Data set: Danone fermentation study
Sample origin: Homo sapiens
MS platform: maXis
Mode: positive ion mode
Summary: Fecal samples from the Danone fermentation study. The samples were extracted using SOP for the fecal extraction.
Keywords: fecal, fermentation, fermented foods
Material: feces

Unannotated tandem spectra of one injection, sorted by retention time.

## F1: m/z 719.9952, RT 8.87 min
Mz 81.0322 | intensity 5 / Mz 87.0450 | intensity 3 / Mz 216.9225 | intensity 4 / Mz 226.9504 | intensity 7 /
Mz 377.2241 | intensity 3 / Mz 717.0175 | intensity 3 / Mz 717.5201 | intensity 10 / Mz 718.0198 | intensity 3 /
Mz 718.4588 | intensity 4 / Mz 719.9979 | intensity 100

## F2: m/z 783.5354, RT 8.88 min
Mz 87.0453 | intensity 92 / Mz 200.1248 | intensity 23 / Mz 226.9541 | intensity 28 / Mz 762.5125 | intensity 100 /
Mz 763.0101 | intensity 51 / Mz 763.5133 | intensity 58 / Mz 764.0220 | intensity 36 / Mz 764.5259 | intensity 38 /
Mz 780.5509 | intensity 26 / Mz 783.5387 | intensity 82

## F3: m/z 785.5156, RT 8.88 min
Mz 87.0449 | intensity 2 / Mz 762.5150 | intensity 5 / Mz 763.0104 | intensity 4 / Mz 763.5200 | intensity 3 /
Mz 763.8545 | intensity 3 / Mz 764.1943 | intensity 3 / Mz 764.5306 | intensity 4 / Mz 783.0347 | intensity 11 /
Mz 783.5396 | intensity 13 / Mz 785.5161 | intensity 100

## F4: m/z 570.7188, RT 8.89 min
Mz 90.9781 | intensity 2 / Mz 117.0906 | intensity 2 / Mz 158.9645 | intensity 2 / Mz 186.1243 | intensity 2 /
Mz 215.1407 | intensity 3 / Mz 228.8148 | intensity 2 / Mz 470.3490 | intensity 1 / Mz 563.3740 | intensity 1 /
Mz 567.5695 | intensity 2 / Mz 570.7214 | intensity 100

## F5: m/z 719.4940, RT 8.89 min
Mz 117.0911 | intensity 3 / Mz 184.8882 | intensity 3 / Mz 226.9509 | intensity 5 / Mz 351.7519 | intensity 3 /
Mz 456.8435 | intensity 3 / Mz 717.0095 | intensity 4 / Mz 717.4702 | intensity 3 / Mz 717.5082 | intensity 4 /
Mz 717.6729 | intensity 3 / Mz 719.4935 | intensity 100

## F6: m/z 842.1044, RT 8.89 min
Mz 99.0818 | intensity 16 / Mz 117.0898 | intensity 22 / Mz 158.9628 | intensity 18 / Mz 226.9504 | intensity 21 /
Mz 447.2891 | intensity 20 / Mz 505.3314 | intensity 16 / Mz 563.3821 | intensity 20 / Mz 566.8848 | intensity 17 /
Mz 679.4586 | intensity 26 / Mz 842.1038 | intensity 100

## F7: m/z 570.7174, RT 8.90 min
Mz 81.0314 | intensity 2 / Mz 175.1372 | intensity 2 / Mz 184.8901 | intensity 2 / Mz 226.9581 | intensity 1 /
Mz 227.9551 | intensity 1 / Mz 247.8302 | intensity 2 / Mz 261.1129 | intensity 1 / Mz 337.1089 | intensity 1 /
Mz 568.5604 | intensity 1 / Mz 570.7189 | intensity 100

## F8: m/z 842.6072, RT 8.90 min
Mz 175.1323 | intensity 30 / Mz 389.2495 | intensity 16 / Mz 447.2946 | intensity 20 / Mz 505.3283 | intensity 28 /
Mz 563.3720 | intensity 26 / Mz 621.4193 | intensity 23 / Mz 679.4608 | intensity 27 / Mz 834.0876 | intensity 18 /
Mz 840.9048 | intensity 25 / Mz 842.6076 | intensity 100

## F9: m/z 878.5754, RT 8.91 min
Mz 226.9514 | intensity 8 / Mz 447.2906 | intensity 4 / Mz 843.5765 | intensity 4 / Mz 844.0679 | intensity 8 /
Mz 844.5811 | intensity 100 / Mz 845.0831 | intensity 63 / Mz 845.5886 | intensity 46 / Mz 846.0843 | intensity 20 /
Mz 846.5986 | intensity 5 / Mz 856.1027 | intensity 4

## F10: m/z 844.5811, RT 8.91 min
Mz 447.2973 | intensity 1 / Mz 505.3335 | intensity 1 / Mz 563.3743 | intensity 1 / Mz 621.4216 | intensity 1 /
Mz 679.4606 | intensity 1 / Mz 841.2285 | intensity 1 / Mz 841.5837 | intensity 1 / Mz 842.1042 | intensity 4 /
Mz 842.6107 | intensity 4 / Mz 844.5814 | intensity 100

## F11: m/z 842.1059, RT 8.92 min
Mz 117.0905 | intensity 22 / Mz 331.2095 | intensity 16 / Mz 447.2971 | intensity 33 / Mz 505.3354 | intensity 36 /
Mz 563.3774 | intensity 38 / Mz 621.4177 | intensity 28 / Mz 679.4543 | intensity 18 / Mz 737.4941 | intensity 24 /
Mz 738.4996 | intensity 19 / Mz 842.1082 | intensity 100

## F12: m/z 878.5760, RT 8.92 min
Mz 226.9510 | intensity 8 / Mz 843.5742 | intensity 12 / Mz 844.0515 | intensity 6 / Mz 844.5822 | intensity 99 /
Mz 844.9239 | intensity 4 / Mz 845.0834 | intensity 100 / Mz 845.5825 | intensity 61 / Mz 846.0840 | intensity 19 /
Mz 846.5827 | intensity 8 / Mz 874.5578 | intensity 3

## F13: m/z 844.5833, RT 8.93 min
Mz 117.0917 | intensity 1 / Mz 505.3371 | intensity 1 / Mz 563.3790 | intensity 1 / Mz 621.4193 | intensity 1 /
Mz 679.4629 | intensity 1 / Mz 795.5502 | intensity 1 / Mz 841.5844 | intensity 1 / Mz 842.1089 | intensity 4 /
Mz 842.6075 | intensity 5 / Mz 844.5835 | intensity 100

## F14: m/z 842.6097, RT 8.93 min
Mz 244.1673 | intensity 16 / Mz 389.2514 | intensity 27 / Mz 447.2962 | intensity 24 / Mz 505.3335 | intensity 35 /
Mz 563.3782 | intensity 30 / Mz 621.4165 | intensity 22 / Mz 679.4611 | intensity 26 / Mz 737.5065 | intensity 22 /
Mz 840.9012 | intensity 17 / Mz 842.6064 | intensity 100

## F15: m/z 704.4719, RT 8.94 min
Mz 99.0816 | intensity 3 / Mz 158.9644 | intensity 7 / Mz 226.9514 | intensity 21 / Mz 365.1371 | intensity 11 /
Mz 430.9112 | intensity 14 / Mz 669.4318 | intensity 3 / Mz 681.4545 | intensity 4 / Mz 701.9999 | intensity 7 /
Mz 702.4900 | intensity 12 / Mz 704.4703 | intensity 100

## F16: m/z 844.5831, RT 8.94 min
Mz 117.0917 | intensity 1 / Mz 175.1331 | intensity 1 / Mz 389.2550 | intensity 1 / Mz 447.2935 | intensity 1 /
Mz 563.3782 | intensity 1 / Mz 621.4207 | intensity 1 / Mz 679.4581 | intensity 1 / Mz 842.1082 | intensity 4 /
Mz 842.6088 | intensity 4 / Mz 844.5842 | intensity 100

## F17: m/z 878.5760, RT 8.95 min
Mz 226.9529 | intensity 4 / Mz 843.5740 | intensity 7 / Mz 844.0765 | intensity 8 / Mz 844.5851 | intensity 100 /
Mz 845.0883 | intensity 99 / Mz 845.5894 | intensity 44 / Mz 846.0825 | intensity 12 / Mz 846.5743 | intensity 5

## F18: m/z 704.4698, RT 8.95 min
Mz 226.9542 | intensity 13 / Mz 365.1386 | intensity 10 / Mz 366.1395 | intensity 5 / Mz 430.9124 | intensity 7 /
Mz 652.4380 | intensity 7 / Mz 681.4732 | intensity 4 / Mz 682.4780 | intensity 6 / Mz 701.9947 | intensity 7 /
Mz 702.4799 | intensity 7 / Mz 704.4705 | intensity 100

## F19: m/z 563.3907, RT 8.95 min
Mz 81.0308 | intensity 16 / Mz 117.0915 | intensity 14 / Mz 226.9503 | intensity 14 / Mz 281.2961 | intensity 13 /
Mz 282.2801 | intensity 100 / Mz 299.3105 | intensity 15 / Mz 310.3114 | intensity 89 / Mz 311.3147 | intensity 12 /
Mz 561.0435 | intensity 15 / Mz 561.3331 | intensity 25

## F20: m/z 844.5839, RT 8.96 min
Mz 117.0916 | intensity 1 / Mz 447.2955 | intensity 1 / Mz 505.3401 | intensity 1 / Mz 563.3761 | intensity 1 /
Mz 621.4202 | intensity 1 / Mz 737.4988 | intensity 1 / Mz 841.5807 | intensity 1 / Mz 842.1058 | intensity 4 /
Mz 842.6086 | intensity 5 / Mz 844.5839 | intensity 100

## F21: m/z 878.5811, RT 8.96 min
Mz 226.9528 | intensity 3 / Mz 843.5677 | intensity 9 / Mz 844.0776 | intensity 7 / Mz 844.4829 | intensity 4 /
Mz 844.5840 | intensity 100 / Mz 845.0870 | intensity 81 / Mz 845.5880 | intensity 49 / Mz 846.0927 | intensity 26 /
Mz 846.5873 | intensity 4

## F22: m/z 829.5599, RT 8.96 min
Mz 99.0820 | intensity 10 / Mz 117.0921 | intensity 13 / Mz 175.1341 | intensity 12 / Mz 215.1438 | intensity 11 /
Mz 244.1687 | intensity 9 / Mz 273.1905 | intensity 12 / Mz 447.2947 | intensity 13 / Mz 621.4196 | intensity 10 /
Mz 737.5013 | intensity 10 / Mz 829.5601 | intensity 100

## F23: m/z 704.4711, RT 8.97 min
Mz 226.9507 | intensity 19 / Mz 362.9317 | intensity 4 / Mz 365.1371 | intensity 16 / Mz 430.9118 | intensity 5 /
Mz 493.3221 | intensity 4 / Mz 566.8971 | intensity 4 / Mz 681.4774 | intensity 4 / Mz 701.9792 | intensity 8 /
Mz 702.4901 | intensity 8 / Mz 704.4754 | intensity 100

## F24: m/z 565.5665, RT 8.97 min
Mz 117.0931 | intensity 24 / Mz 226.9496 | intensity 34 / Mz 247.8297 | intensity 19 / Mz 281.2975 | intensity 24 /
Mz 282.2804 | intensity 86 / Mz 299.3043 | intensity 22 / Mz 310.3117 | intensity 100 / Mz 311.3181 | intensity 30 /
Mz 563.3763 | intensity 18 / Mz 565.5708 | intensity 88

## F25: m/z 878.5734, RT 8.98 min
Mz 226.9536 | intensity 8 / Mz 843.5790 | intensity 12 / Mz 844.0783 | intensity 8 / Mz 844.5837 | intensity 98 /
Mz 845.0823 | intensity 100 / Mz 845.5858 | intensity 53 / Mz 846.0851 | intensity 18 / Mz 846.6052 | intensity 6 /
Mz 874.1068 | intensity 5 / Mz 875.0842 | intensity 5

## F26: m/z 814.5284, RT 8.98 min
Mz 87.0452 | intensity 3 / Mz 226.9596 | intensity 4 / Mz 678.5922 | intensity 3 / Mz 762.5253 | intensity 3 /
Mz 791.5374 | intensity 7 / Mz 792.0351 | intensity 5 / Mz 792.5393 | intensity 3 / Mz 812.0685 | intensity 6 /
Mz 812.5410 | intensity 3 / Mz 814.5373 | intensity 100

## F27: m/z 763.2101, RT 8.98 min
Mz 101.0728 | intensity 52 / Mz 117.0903 | intensity 33 / Mz 226.9456 | intensity 56 / Mz 306.2047 | intensity 34 /
Mz 466.3014 | intensity 60 / Mz 467.3085 | intensity 38 / Mz 496.3433 | intensity 48 / Mz 737.5057 | intensity 37 /
Mz 745.1701 | intensity 100 / Mz 761.2231 | intensity 40

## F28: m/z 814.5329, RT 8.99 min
Mz 87.0452 | intensity 6 / Mz 229.1414 | intensity 4 / Mz 678.6094 | intensity 3 / Mz 763.0083 | intensity 2 /
Mz 764.5157 | intensity 2 / Mz 791.5268 | intensity 6 / Mz 792.0299 | intensity 7 / Mz 812.0617 | intensity 8 /
Mz 812.5615 | intensity 8 / Mz 814.5364 | intensity 100

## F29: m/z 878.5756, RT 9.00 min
Mz 226.9517 | intensity 5 / Mz 843.5667 | intensity 9 / Mz 844.0763 | intensity 12 / Mz 844.5829 | intensity 100 /
Mz 845.0827 | intensity 85 / Mz 845.5893 | intensity 40 / Mz 846.0875 | intensity 17 / Mz 874.1154 | intensity 8 /
Mz 874.6132 | intensity 14 / Mz 875.1190 | intensity 7

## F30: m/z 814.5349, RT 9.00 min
Mz 87.0452 | intensity 3 / Mz 678.6001 | intensity 2 / Mz 762.5040 | intensity 2 / Mz 764.1956 | intensity 2 /
Mz 764.5295 | intensity 2 / Mz 791.5350 | intensity 5 / Mz 792.0271 | intensity 3 / Mz 812.0582 | intensity 8 /
Mz 812.5632 | intensity 11 / Mz 814.5377 | intensity 100

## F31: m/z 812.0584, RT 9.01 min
Mz 87.0450 | intensity 64 / Mz 117.0911 | intensity 22 / Mz 150.1288 | intensity 20 / Mz 226.9531 | intensity 25 /
Mz 762.5079 | intensity 23 / Mz 764.1880 | intensity 21 / Mz 791.5284 | intensity 64 / Mz 792.0346 | intensity 70 /
Mz 808.5568 | intensity 28 / Mz 812.0646 | intensity 100

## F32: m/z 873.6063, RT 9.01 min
Mz 158.9657 | intensity 6 / Mz 226.9515 | intensity 19 / Mz 566.8875 | intensity 6 / Mz 843.5504 | intensity 5 /
Mz 844.0577 | intensity 6 / Mz 844.5824 | intensity 49 / Mz 845.0876 | intensity 33 / Mz 845.5815 | intensity 11 /
Mz 871.5642 | intensity 9 / Mz 873.6052 | intensity 100

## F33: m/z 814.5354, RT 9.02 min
Mz 87.0450 | intensity 3 / Mz 226.9508 | intensity 1 / Mz 764.5107 | intensity 2 / Mz 768.5336 | intensity 1 /
Mz 791.5339 | intensity 5 / Mz 792.0320 | intensity 4 / Mz 792.5421 | intensity 2 / Mz 812.0622 | intensity 10 /
Mz 812.5583 | intensity 11 / Mz 814.5368 | intensity 100

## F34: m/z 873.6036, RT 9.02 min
Mz 158.9643 | intensity 6 / Mz 226.9498 | intensity 7 / Mz 843.5612 | intensity 4 / Mz 844.5844 | intensity 20 /
Mz 845.0909 | intensity 20 / Mz 845.5925 | intensity 5 / Mz 871.1254 | intensity 3 / Mz 871.5668 | intensity 4 /
Mz 871.6210 | intensity 4 / Mz 873.6031 | intensity 100

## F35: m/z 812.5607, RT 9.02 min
Mz 87.0443 | intensity 52 / Mz 226.9511 | intensity 40 / Mz 763.0051 | intensity 18 / Mz 764.1942 | intensity 20 /
Mz 764.5341 | intensity 19 / Mz 791.5317 | intensity 100 / Mz 792.0371 | intensity 54 / Mz 792.5407 | intensity 34 /
Mz 793.0414 | intensity 26 / Mz 812.5623 | intensity 95

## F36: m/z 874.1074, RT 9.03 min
Mz 226.9502 | intensity 7 / Mz 593.2738 | intensity 3 / Mz 844.5826 | intensity 15 / Mz 845.0923 | intensity 9 /
Mz 845.5894 | intensity 5 / Mz 871.1286 | intensity 8 / Mz 871.6172 | intensity 5 / Mz 872.1115 | intensity 3 /
Mz 872.5905 | intensity 14 / Mz 874.1081 | intensity 100

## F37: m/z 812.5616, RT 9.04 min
Mz 87.0446 | intensity 58 / Mz 762.5120 | intensity 28 / Mz 763.5257 | intensity 19 / Mz 764.5070 | intensity 23 /
Mz 764.8668 | intensity 23 / Mz 768.5294 | intensity 15 / Mz 791.5380 | intensity 98 / Mz 792.0351 | intensity 71 /
Mz 792.5370 | intensity 45 / Mz 812.5593 | intensity 100

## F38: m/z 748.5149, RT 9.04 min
Mz 184.8904 | intensity 7 / Mz 226.9560 | intensity 11 / Mz 744.8451 | intensity 88 / Mz 745.1832 | intensity 81 /
Mz 745.5173 | intensity 65 / Mz 745.8473 | intensity 23 / Mz 746.0337 | intensity 11 / Mz 746.1898 | intensity 29 /
Mz 746.5303 | intensity 11 / Mz 748.5147 | intensity 100

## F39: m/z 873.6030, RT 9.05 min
Mz 175.1309 | intensity 2 / Mz 226.9508 | intensity 3 / Mz 430.9105 | intensity 1 / Mz 594.2753 | intensity 1 /
Mz 844.0668 | intensity 1 / Mz 844.5818 | intensity 2 / Mz 845.0891 | intensity 2 / Mz 871.1274 | intensity 6 /
Mz 871.6252 | intensity 9 / Mz 873.6040 | intensity 100

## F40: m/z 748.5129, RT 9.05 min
Mz 115.0750 | intensity 5 / Mz 678.5975 | intensity 6 / Mz 737.5076 | intensity 5 / Mz 744.8426 | intensity 25 /
Mz 745.1807 | intensity 66 / Mz 745.5100 | intensity 32 / Mz 745.8527 | intensity 27 / Mz 746.0541 | intensity 5 /
Mz 746.5267 | intensity 6 / Mz 748.5129 | intensity 100

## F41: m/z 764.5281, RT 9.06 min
Mz 101.0720 | intensity 2 / Mz 175.1343 | intensity 2 / Mz 226.9501 | intensity 3 / Mz 389.2511 | intensity 2 /
Mz 496.3440 | intensity 2 / Mz 762.2053 | intensity 2 / Mz 762.5397 | intensity 3 / Mz 762.8739 | intensity 6 /
Mz 763.0248 | intensity 2 / Mz 764.5279 | intensity 100

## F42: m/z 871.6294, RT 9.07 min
Mz 117.0905 | intensity 23 / Mz 226.9490 | intensity 22 / Mz 389.2629 | intensity 21 / Mz 430.9128 | intensity 22 /
Mz 447.2956 | intensity 32 / Mz 505.3368 | intensity 40 / Mz 566.8973 | intensity 20 / Mz 679.4491 | intensity 22 /
Mz 737.5010 | intensity 29 / Mz 871.6252 | intensity 100

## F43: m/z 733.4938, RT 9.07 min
Mz 157.1236 | intensity 14 / Mz 226.9527 | intensity 33 / Mz 337.0983 | intensity 11 / Mz 430.9100 | intensity 21 /
Mz 710.9895 | intensity 11 / Mz 711.5004 | intensity 10 / Mz 717.8162 | intensity 9 / Mz 731.0084 | intensity 11 /
Mz 731.5135 | intensity 17 / Mz 733.4890 | intensity 100

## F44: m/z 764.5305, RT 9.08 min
Mz 87.0464 | intensity 1 / Mz 226.9503 | intensity 1 / Mz 380.2479 | intensity 2 / Mz 380.7488 | intensity 1 /
Mz 505.3347 | intensity 1 / Mz 737.5003 | intensity 2 / Mz 757.5319 | intensity 2 / Mz 762.5452 | intensity 4 /
Mz 762.8729 | intensity 4 / Mz 764.5298 | intensity 100

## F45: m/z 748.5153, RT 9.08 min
Mz 99.0804 | intensity 6 / Mz 216.9272 | intensity 5 / Mz 226.9491 | intensity 6 / Mz 235.1638 | intensity 5 /
Mz 678.6042 | intensity 7 / Mz 744.8461 | intensity 26 / Mz 745.1771 | intensity 46 / Mz 745.5168 | intensity 33 /
Mz 745.8506 | intensity 14 / Mz 748.5187 | intensity 100

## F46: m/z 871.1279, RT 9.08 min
Mz 226.9532 | intensity 28 / Mz 447.2936 | intensity 24 / Mz 505.3313 | intensity 17 / Mz 563.3798 | intensity 18 /
Mz 621.4146 | intensity 16 / Mz 679.4642 | intensity 16 / Mz 680.4659 | intensity 18 / Mz 737.4980 | intensity 16 /
Mz 795.5538 | intensity 13 / Mz 871.1307 | intensity 100

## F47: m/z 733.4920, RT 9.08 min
Mz 99.0824 | intensity 6 / Mz 157.1298 | intensity 5 / Mz 158.9698 | intensity 6 / Mz 226.9530 | intensity 20 /
Mz 362.9170 | intensity 5 / Mz 430.9196 | intensity 10 / Mz 689.4544 | intensity 5 / Mz 731.0135 | intensity 8 /
Mz 731.5143 | intensity 6 / Mz 733.4947 | intensity 100

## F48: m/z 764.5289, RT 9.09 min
Mz 87.0446 | intensity 2 / Mz 117.0903 | intensity 1 / Mz 226.9518 | intensity 2 / Mz 363.9162 | intensity 2 /
Mz 467.3052 | intensity 1 / Mz 554.3707 | intensity 1 / Mz 737.5010 | intensity 1 / Mz 762.5324 | intensity 4 /
Mz 762.8760 | intensity 5 / Mz 764.5294 | intensity 100

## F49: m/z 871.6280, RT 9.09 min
Mz 226.9534 | intensity 24 / Mz 389.2575 | intensity 19 / Mz 447.2938 | intensity 22 / Mz 505.3421 | intensity 16 /
Mz 563.3801 | intensity 30 / Mz 621.4199 | intensity 18 / Mz 679.4656 | intensity 22 / Mz 737.5071 | intensity 20 /
Mz 795.5486 | intensity 16 / Mz 871.6321 | intensity 100

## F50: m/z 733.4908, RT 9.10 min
Mz 157.1199 | intensity 6 / Mz 226.9527 | intensity 25 / Mz 267.1770 | intensity 4 / Mz 430.9115 | intensity 3 /
Mz 485.3215 | intensity 3 / Mz 710.5267 | intensity 3 / Mz 729.9598 | intensity 3 / Mz 731.0123 | intensity 10 /
Mz 731.5119 | intensity 12 / Mz 733.4888 | intensity 100

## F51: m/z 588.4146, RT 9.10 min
Mz 81.0335 | intensity 66 / Mz 117.0911 | intensity 69 / Mz 216.9214 | intensity 54 / Mz 244.1684 | intensity 67 /
Mz 247.8333 | intensity 59 / Mz 389.2493 | intensity 57 / Mz 447.2942 | intensity 100 / Mz 505.3394 | intensity 55 /
Mz 561.3564 | intensity 56 / Mz 565.3882 | intensity 55

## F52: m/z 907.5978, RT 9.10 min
Mz 158.9630 | intensity 5 / Mz 226.9513 | intensity 9 / Mz 873.0994 | intensity 11 / Mz 873.6057 | intensity 100 /
Mz 873.8305 | intensity 4 / Mz 874.1042 | intensity 96 / Mz 874.6075 | intensity 58 / Mz 875.1114 | intensity 18 /
Mz 903.6385 | intensity 4 / Mz 907.5981 | intensity 5

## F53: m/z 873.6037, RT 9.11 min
Mz 389.2508 | intensity 1 / Mz 447.2893 | intensity 1 / Mz 505.3381 | intensity 1 / Mz 563.3812 | intensity 1 /
Mz 621.4205 | intensity 1 / Mz 737.5031 | intensity 1 / Mz 870.6147 | intensity 1 / Mz 871.1238 | intensity 5 /
Mz 871.6268 | intensity 5 / Mz 873.6040 | intensity 100

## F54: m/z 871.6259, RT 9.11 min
Mz 117.0920 | intensity 25 / Mz 389.2532 | intensity 27 / Mz 447.2935 | intensity 27 / Mz 505.3358 | intensity 44 /
Mz 563.3766 | intensity 39 / Mz 621.4172 | intensity 41 / Mz 679.4592 | intensity 40 / Mz 737.5060 | intensity 30 /
Mz 870.1199 | intensity 27 / Mz 871.6279 | intensity 100

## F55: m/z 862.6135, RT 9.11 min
Mz 117.0913 | intensity 30 / Mz 175.1315 | intensity 34 / Mz 273.1899 | intensity 27 / Mz 447.2938 | intensity 26 /
Mz 505.3384 | intensity 36 / Mz 621.4214 | intensity 33 / Mz 737.5057 | intensity 25 / Mz 858.5829 | intensity 100 /
Mz 859.0850 | intensity 97 / Mz 859.5841 | intensity 68

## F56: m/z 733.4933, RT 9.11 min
Mz 184.8892 | intensity 5 / Mz 226.9513 | intensity 18 / Mz 362.9264 | intensity 6 / Mz 430.9124 | intensity 15 /
Mz 689.4470 | intensity 5 / Mz 710.4966 | intensity 5 / Mz 710.9985 | intensity 4 / Mz 731.0198 | intensity 9 /
Mz 731.5239 | intensity 13 / Mz 733.4916 | intensity 100

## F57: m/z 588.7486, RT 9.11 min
Mz 117.0891 | intensity 58 / Mz 157.1082 | intensity 43 / Mz 244.1670 | intensity 47 / Mz 247.8281 | intensity 79 /
Mz 255.1614 | intensity 53 / Mz 273.1853 | intensity 48 / Mz 331.2155 | intensity 47 / Mz 389.2490 | intensity 100 /
Mz 409.2689 | intensity 47 / Mz 447.2915 | intensity 65

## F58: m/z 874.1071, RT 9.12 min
Mz 117.0907 | intensity 1 / Mz 505.3347 | intensity 1 / Mz 621.4195 | intensity 1 / Mz 737.5051 | intensity 1 /
Mz 795.5479 | intensity 1 / Mz 871.1267 | intensity 5 / Mz 871.6296 | intensity 4 / Mz 872.1325 | intensity 3 /
Mz 872.5979 | intensity 10 / Mz 874.1068 | intensity 100

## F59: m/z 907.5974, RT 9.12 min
Mz 226.9522 | intensity 7 / Mz 702.8740 | intensity 3 / Mz 872.5894 | intensity 10 / Mz 873.0945 | intensity 10 /
Mz 873.6035 | intensity 100 / Mz 874.1060 | intensity 81 / Mz 874.6092 | intensity 37 / Mz 875.1170 | intensity 20 /
Mz 875.6032 | intensity 3

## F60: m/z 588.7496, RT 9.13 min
Mz 117.0919 | intensity 76 / Mz 186.1237 | intensity 79 / Mz 215.1459 | intensity 91 / Mz 233.1781 | intensity 76 /
Mz 244.1727 | intensity 87 / Mz 247.8316 | intensity 70 / Mz 389.2473 | intensity 100 / Mz 447.2930 | intensity 87 /
Mz 505.3392 | intensity 74 / Mz 563.3763 | intensity 96

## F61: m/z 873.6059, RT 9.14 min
Mz 447.2912 | intensity 1 / Mz 505.3377 | intensity 1 / Mz 563.3805 | intensity 1 / Mz 621.4199 | intensity 1 /
Mz 679.4577 | intensity 1 / Mz 737.5084 | intensity 1 / Mz 795.5437 | intensity 1 / Mz 871.1298 | intensity 5 /
Mz 871.6284 | intensity 4 / Mz 873.6059 | intensity 100

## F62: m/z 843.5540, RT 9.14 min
Mz 87.0455 | intensity 5 / Mz 820.5506 | intensity 11 / Mz 821.0643 | intensity 8 / Mz 840.8963 | intensity 4 /
Mz 841.0875 | intensity 11 / Mz 841.2158 | intensity 2 / Mz 841.2509 | intensity 3 / Mz 841.5833 | intensity 16 /
Mz 841.9180 | intensity 14 / Mz 843.5596 | intensity 100

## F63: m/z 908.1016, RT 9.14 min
Mz 226.9525 | intensity 10 / Mz 872.5994 | intensity 6 / Mz 873.1126 | intensity 7 / Mz 873.6075 | intensity 98 /
Mz 874.1089 | intensity 100 / Mz 874.6095 | intensity 47 / Mz 875.1099 | intensity 18 / Mz 875.6166 | intensity 6

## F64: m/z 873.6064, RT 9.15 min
Mz 117.0913 | intensity 1 / Mz 447.2938 | intensity 1 / Mz 505.3388 | intensity 1 / Mz 563.3786 | intensity 1 /
Mz 621.4195 | intensity 1 / Mz 679.4618 | intensity 1 / Mz 737.5007 | intensity 1 / Mz 871.1255 | intensity 5 /
Mz 871.6265 | intensity 5 / Mz 873.6058 | intensity 100

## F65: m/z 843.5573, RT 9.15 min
Mz 87.0459 | intensity 4 / Mz 820.5529 | intensity 5 / Mz 821.0595 | intensity 8 / Mz 821.5475 | intensity 3 /
Mz 823.5479 | intensity 2 / Mz 841.0839 | intensity 5 / Mz 841.2440 | intensity 3 / Mz 841.5844 | intensity 11 /
Mz 841.8982 | intensity 3 / Mz 843.5587 | intensity 100

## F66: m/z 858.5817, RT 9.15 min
Mz 115.0766 | intensity 7 / Mz 117.0907 | intensity 9 / Mz 447.2933 | intensity 7 / Mz 621.4277 | intensity 7 /
Mz 679.4641 | intensity 7 / Mz 795.5447 | intensity 8 / Mz 835.5723 | intensity 8 / Mz 836.0878 | intensity 7 /
Mz 856.1073 | intensity 7 / Mz 858.5818 | intensity 100

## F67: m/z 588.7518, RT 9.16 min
Mz 175.1341 | intensity 79 / Mz 186.1231 | intensity 94 / Mz 244.1662 | intensity 71 / Mz 247.8297 | intensity 93 /
Mz 313.1973 | intensity 56 / Mz 389.2522 | intensity 62 / Mz 447.2958 | intensity 100 / Mz 505.3342 | intensity 58 /
Mz 561.3677 | intensity 54 / Mz 563.3794 | intensity 61

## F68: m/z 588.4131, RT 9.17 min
Mz 81.0326 | intensity 49 / Mz 186.1298 | intensity 50 / Mz 247.8311 | intensity 100 / Mz 273.1879 | intensity 54 /
Mz 325.2250 | intensity 65 / Mz 331.2153 | intensity 61 / Mz 389.2539 | intensity 95 / Mz 447.2956 | intensity 70 /
Mz 505.3243 | intensity 74 / Mz 563.3766 | intensity 71

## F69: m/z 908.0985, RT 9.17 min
Mz 158.9645 | intensity 3 / Mz 226.9505 | intensity 9 / Mz 872.5967 | intensity 8 / Mz 873.6039 | intensity 100 /
Mz 874.1029 | intensity 85 / Mz 874.6068 | intensity 41 / Mz 875.1046 | intensity 20 / Mz 876.1147 | intensity 4 /
Mz 908.1089 | intensity 3

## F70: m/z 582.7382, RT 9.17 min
Mz 81.0283 | intensity 37 / Mz 186.1255 | intensity 38 / Mz 244.1678 | intensity 38 / Mz 247.8279 | intensity 40 /
Mz 409.2745 | intensity 47 / Mz 438.2921 | intensity 67 / Mz 447.2918 | intensity 41 / Mz 580.0521 | intensity 94 /
Mz 580.3866 | intensity 100 / Mz 580.7148 | intensity 38

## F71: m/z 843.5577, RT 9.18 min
Mz 87.0452 | intensity 2 / Mz 226.9531 | intensity 1 / Mz 791.5295 | intensity 2 / Mz 820.5547 | intensity 6 /
Mz 821.0511 | intensity 5 / Mz 821.5546 | intensity 3 / Mz 841.0831 | intensity 9 / Mz 841.5834 | intensity 14 /
Mz 841.9288 | intensity 4 / Mz 843.5579 | intensity 100

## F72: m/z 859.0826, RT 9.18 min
Mz 226.9547 | intensity 5 / Mz 331.2245 | intensity 5 / Mz 447.2983 | intensity 6 / Mz 505.3298 | intensity 5 /
Mz 563.3776 | intensity 6 / Mz 835.5730 | intensity 15 / Mz 836.0851 | intensity 10 / Mz 856.6064 | intensity 6 /
Mz 857.5733 | intensity 9 / Mz 859.0828 | intensity 100

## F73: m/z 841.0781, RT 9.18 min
Mz 87.0450 | intensity 41 / Mz 158.9614 | intensity 25 / Mz 226.9471 | intensity 26 / Mz 820.5571 | intensity 100 /
Mz 821.0556 | intensity 79 / Mz 821.5569 | intensity 63 / Mz 822.0609 | intensity 30 / Mz 837.0707 | intensity 32 /
Mz 837.5678 | intensity 25 / Mz 841.0842 | intensity 60

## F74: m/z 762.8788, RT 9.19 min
Mz 81.0316 | intensity 58 / Mz 99.0834 | intensity 51 / Mz 438.2931 | intensity 55 / Mz 447.2932 | intensity 52 /
Mz 467.3114 | intensity 54 / Mz 467.8148 | intensity 58 / Mz 563.3818 | intensity 77 / Mz 679.4637 | intensity 81 /
Mz 737.5114 | intensity 56 / Mz 762.8766 | intensity 100

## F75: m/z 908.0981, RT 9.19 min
Mz 226.9534 | intensity 6 / Mz 872.5881 | intensity 4 / Mz 873.4935 | intensity 4 / Mz 873.6078 | intensity 100 /
Mz 874.1084 | intensity 80 / Mz 874.6064 | intensity 50 / Mz 875.1063 | intensity 22 / Mz 875.6089 | intensity 8 /
Mz 903.6347 | intensity 4 / Mz 904.1348 | intensity 5

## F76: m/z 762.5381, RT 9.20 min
Mz 325.2200 | intensity 28 / Mz 467.3100 | intensity 54 / Mz 525.3477 | intensity 36 / Mz 525.8550 | intensity 35 /
Mz 554.3721 | intensity 31 / Mz 583.4052 | intensity 30 / Mz 679.4584 | intensity 42 / Mz 737.4995 | intensity 45 /
Mz 757.5358 | intensity 27 / Mz 762.5420 | intensity 100

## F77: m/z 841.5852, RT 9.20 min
Mz 87.0448 | intensity 48 / Mz 226.9510 | intensity 26 / Mz 429.2781 | intensity 13 / Mz 764.5209 | intensity 16 /
Mz 764.8643 | intensity 13 / Mz 797.5435 | intensity 15 / Mz 820.5588 | intensity 72 / Mz 821.0545 | intensity 69 /
Mz 821.5611 | intensity 37 / Mz 841.5860 | intensity 100

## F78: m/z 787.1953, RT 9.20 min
Mz 337.1004 | intensity 7 / Mz 764.1967 | intensity 82 / Mz 764.5280 | intensity 100 / Mz 764.8647 | intensity 63 /
Mz 765.1973 | intensity 42 / Mz 765.5356 | intensity 8 / Mz 783.5309 | intensity 18 / Mz 783.8694 | intensity 12 /
Mz 784.1861 | intensity 6 / Mz 785.5152 | intensity 36

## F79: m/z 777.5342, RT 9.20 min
Mz 175.1340 | intensity 10 / Mz 200.9539 | intensity 10 / Mz 226.9510 | intensity 29 / Mz 553.3657 | intensity 8 /
Mz 698.4430 | intensity 6 / Mz 773.5347 | intensity 10 / Mz 773.8542 | intensity 9 / Mz 774.2015 | intensity 23 /
Mz 774.5415 | intensity 12 / Mz 777.5371 | intensity 100

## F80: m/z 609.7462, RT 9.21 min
Mz 118.0914 | intensity 4 / Mz 226.9508 | intensity 5 / Mz 228.8167 | intensity 6 / Mz 337.1119 | intensity 6 /
Mz 589.3984 | intensity 7 / Mz 590.0691 | intensity 29 / Mz 590.4026 | intensity 14 / Mz 590.7346 | intensity 19 /
Mz 591.0833 | intensity 6 / Mz 609.7524 | intensity 100

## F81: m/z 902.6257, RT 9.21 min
Mz 226.9511 | intensity 29 / Mz 588.5577 | intensity 11 / Mz 872.6056 | intensity 12 / Mz 873.1039 | intensity 9 /
Mz 873.6046 | intensity 67 / Mz 874.1078 | intensity 47 / Mz 874.5939 | intensity 15 / Mz 875.1117 | intensity 8 /
Mz 900.6351 | intensity 8 / Mz 902.6245 | intensity 100

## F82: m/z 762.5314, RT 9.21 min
Mz 313.1997 | intensity 19 / Mz 380.2530 | intensity 19 / Mz 409.2660 | intensity 30 / Mz 438.2855 | intensity 32 /
Mz 447.2898 | intensity 24 / Mz 505.3362 | intensity 22 / Mz 621.4221 | intensity 33 / Mz 679.4562 | intensity 23 /
Mz 737.5139 | intensity 31 / Mz 762.5253 | intensity 100

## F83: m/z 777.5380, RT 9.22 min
Mz 99.0807 | intensity 5 / Mz 157.1245 | intensity 5 / Mz 200.9547 | intensity 6 / Mz 226.9513 | intensity 8 /
Mz 229.1469 | intensity 4 / Mz 336.9318 | intensity 8 / Mz 773.5235 | intensity 10 / Mz 774.1913 | intensity 5 /
Mz 775.5711 | intensity 4 / Mz 777.5369 | intensity 100

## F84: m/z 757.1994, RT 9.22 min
Mz 99.0814 | intensity 88 / Mz 117.0914 | intensity 88 / Mz 233.1743 | intensity 74 / Mz 380.2437 | intensity 77 /
Mz 389.2559 | intensity 73 / Mz 409.2662 | intensity 100 / Mz 438.2902 | intensity 80 / Mz 467.3074 | intensity 82 /
Mz 554.3647 | intensity 73 / Mz 737.5024 | intensity 72

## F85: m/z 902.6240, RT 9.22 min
Mz 226.9508 | intensity 10 / Mz 566.8804 | intensity 3 / Mz 587.5497 | intensity 4 / Mz 873.6046 | intensity 17 /
Mz 874.1013 | intensity 15 / Mz 874.5992 | intensity 5 / Mz 899.6144 | intensity 5 / Mz 900.1449 | intensity 7 /
Mz 900.6414 | intensity 5 / Mz 902.6240 | intensity 100

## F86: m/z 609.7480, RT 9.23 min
Mz 175.1355 | intensity 4 / Mz 184.8895 | intensity 4 / Mz 285.8622 | intensity 2 / Mz 302.2182 | intensity 5 /
Mz 419.1755 | intensity 2 / Mz 568.1071 | intensity 3 / Mz 590.0739 | intensity 7 / Mz 590.4005 | intensity 5 /
Mz 590.7209 | intensity 7 / Mz 609.7464 | intensity 100

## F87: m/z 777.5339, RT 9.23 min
Mz 157.1194 | intensity 6 / Mz 184.8866 | intensity 6 / Mz 200.9552 | intensity 4 / Mz 226.9526 | intensity 6 /
Mz 603.1405 | intensity 4 / Mz 773.8536 | intensity 12 / Mz 774.5257 | intensity 11 / Mz 775.0361 | intensity 4 /
Mz 775.5540 | intensity 8 / Mz 777.5354 | intensity 100

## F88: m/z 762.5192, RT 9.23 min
Mz 117.0912 | intensity 15 / Mz 351.2259 | intensity 15 / Mz 409.2719 | intensity 16 / Mz 438.2875 | intensity 17 /
Mz 447.2925 | intensity 23 / Mz 467.8170 | intensity 13 / Mz 525.3483 | intensity 17 / Mz 563.3726 | intensity 15 /
Mz 737.5115 | intensity 15 / Mz 762.5132 | intensity 100

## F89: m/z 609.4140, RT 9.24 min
Mz 81.0315 | intensity 2 / Mz 200.9558 | intensity 1 / Mz 247.8305 | intensity 2 / Mz 302.2093 | intensity 2 /
Mz 331.2076 | intensity 2 / Mz 526.9941 | intensity 1 / Mz 590.0667 | intensity 2 / Mz 607.4089 | intensity 2 /
Mz 607.5292 | intensity 1 / Mz 609.4133 | intensity 100

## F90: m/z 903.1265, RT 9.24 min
Mz 226.9529 | intensity 3 / Mz 587.5552 | intensity 2 / Mz 873.6026 | intensity 7 / Mz 874.0998 | intensity 8 /
Mz 874.6042 | intensity 3 / Mz 900.1451 | intensity 3 / Mz 900.6461 | intensity 3 / Mz 901.1229 | intensity 4 /
Mz 901.6161 | intensity 17 / Mz 903.1278 | intensity 100

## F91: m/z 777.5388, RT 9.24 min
Mz 184.8902 | intensity 4 / Mz 226.9542 | intensity 3 / Mz 353.2319 | intensity 3 / Mz 756.5124 | intensity 5 /
Mz 773.8553 | intensity 9 / Mz 774.1999 | intensity 7 / Mz 775.0665 | intensity 6 / Mz 775.4886 | intensity 5 /
Mz 775.5512 | intensity 6 / Mz 777.5334 | intensity 100

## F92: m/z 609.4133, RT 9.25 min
Mz 117.0930 | intensity 2 / Mz 175.1333 | intensity 2 / Mz 200.9531 | intensity 1 / Mz 247.8297 | intensity 1 /
Mz 273.1859 | intensity 1 / Mz 305.8769 | intensity 2 / Mz 337.1033 | intensity 2 / Mz 389.2528 | intensity 1 /
Mz 590.0760 | intensity 2 / Mz 609.4138 | intensity 100

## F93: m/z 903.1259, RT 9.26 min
Mz 226.9496 | intensity 3 / Mz 873.6040 | intensity 2 / Mz 874.1064 | intensity 2 / Mz 899.2830 | intensity 1 /
Mz 899.9627 | intensity 1 / Mz 900.1501 | intensity 5 / Mz 900.6440 | intensity 4 / Mz 901.1574 | intensity 3 /
Mz 901.6200 | intensity 15 / Mz 903.1262 | intensity 100

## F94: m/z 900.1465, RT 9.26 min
Mz 226.9515 | intensity 49 / Mz 430.9132 | intensity 35 / Mz 447.2938 | intensity 27 / Mz 563.3760 | intensity 24 /
Mz 587.5476 | intensity 34 / Mz 621.4242 | intensity 26 / Mz 679.4474 | intensity 23 / Mz 737.4841 | intensity 25 /
Mz 896.7037 | intensity 40 / Mz 900.1403 | intensity 100

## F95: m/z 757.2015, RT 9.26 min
Mz 117.0934 | intensity 54 / Mz 157.1199 | intensity 51 / Mz 267.1791 | intensity 50 / Mz 305.8729 | intensity 98 /
Mz 389.2504 | intensity 53 / Mz 447.2951 | intensity 57 / Mz 467.3112 | intensity 100 / Mz 496.8336 | intensity 52 /
Mz 525.3520 | intensity 53 / Mz 554.8756 | intensity 52

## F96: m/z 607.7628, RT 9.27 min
Mz 81.0319 | intensity 78 / Mz 115.0735 | intensity 89 / Mz 117.0909 | intensity 84 / Mz 186.1245 | intensity 92 /
Mz 247.8368 | intensity 100 / Mz 305.8724 | intensity 83 / Mz 438.2920 | intensity 80 / Mz 505.3327 | intensity 92 /
Mz 604.4148 | intensity 93 / Mz 605.4025 | intensity 98

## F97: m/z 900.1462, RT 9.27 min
Mz 117.0894 | intensity 27 / Mz 158.9638 | intensity 34 / Mz 226.9545 | intensity 45 / Mz 447.2986 | intensity 33 /
Mz 563.3757 | intensity 31 / Mz 622.4208 | intensity 26 / Mz 679.4571 | intensity 42 / Mz 737.5045 | intensity 45 /
Mz 895.7104 | intensity 38 / Mz 900.1436 | intensity 100

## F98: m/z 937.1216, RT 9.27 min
Mz 226.9520 | intensity 21 / Mz 880.9474 | intensity 8 / Mz 901.6133 | intensity 16 / Mz 902.1119 | intensity 13 /
Mz 902.6277 | intensity 100 / Mz 903.1299 | intensity 89 / Mz 903.6232 | intensity 54 / Mz 904.1310 | intensity 22 /
Mz 904.6311 | intensity 8 / Mz 937.1242 | intensity 7

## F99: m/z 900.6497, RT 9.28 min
Mz 226.9525 | intensity 20 / Mz 447.3017 | intensity 14 / Mz 505.3380 | intensity 14 / Mz 621.4196 | intensity 14 /
Mz 679.4619 | intensity 19 / Mz 737.5042 | intensity 30 / Mz 795.5419 | intensity 15 / Mz 880.6210 | intensity 13 /
Mz 899.1408 | intensity 17 / Mz 900.6481 | intensity 100

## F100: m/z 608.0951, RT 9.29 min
Mz 99.0810 | intensity 100 / Mz 139.0732 | intensity 75 / Mz 186.1244 | intensity 62 / Mz 267.1753 | intensity 86 /
Mz 273.1884 | intensity 84 / Mz 380.2445 | intensity 71 / Mz 389.2489 | intensity 81 / Mz 447.2963 | intensity 98 /
Mz 563.3719 | intensity 69 / Mz 605.3914 | intensity 66
